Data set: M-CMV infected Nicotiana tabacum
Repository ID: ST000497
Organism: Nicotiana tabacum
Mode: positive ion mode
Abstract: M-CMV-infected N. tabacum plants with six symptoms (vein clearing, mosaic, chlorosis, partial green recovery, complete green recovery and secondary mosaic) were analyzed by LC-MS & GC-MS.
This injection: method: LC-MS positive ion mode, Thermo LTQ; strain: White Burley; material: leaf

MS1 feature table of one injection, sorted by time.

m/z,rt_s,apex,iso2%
764.9,351,1.9e4,-
930.7,351,1.9e4,-
225.2,351,9.1e3,-
360.3,351,3.5e4,-
228.3,351,3.5e4,-
244.4,351,1.2e4,-
698.9,351,1.2e4,-
365.5,351,1.2e4,-
839.0,352,4.5e4,-
827.8,352,2.7e4,-
840.5,352,2.5e4,-
587.7,352,2.5e4,-
469.6,352,2.2e4,-
366.6,352,2.2e4,-
440.3,352,2.1e4,-
741.9,352,1.8e4,-
611.5,352,1.7e4,-
666.7,352,1.6e4,-
671.8,352,1.5e4,-
643.7,352,1.5e4,-
672.8,352,1.3e4,-
490.3,352,1.1e4,-
530.4,352,1.0e4,-
621.6,352,9.2e3,-
714.5,352,3.1e4,-
925.0,352,1.6e4,-
518.4,353,5.6e4,-
322.5,353,3.1e4,-
660.5,353,2.4e4,-
523.7,353,2.3e4,-
958.0,353,1.2e4,-
388.4,353,1.1e4,-
785.9,353,5.0e4,-
906.5,353,3.1e4,-
800.5,353,2.7e4,-
930.4,353,2.2e4,-
740.5,353,2.1e4,-
951.8,353,2.0e4,-
934.7,353,1.5e4,-
894.7,353,1.3e4,-
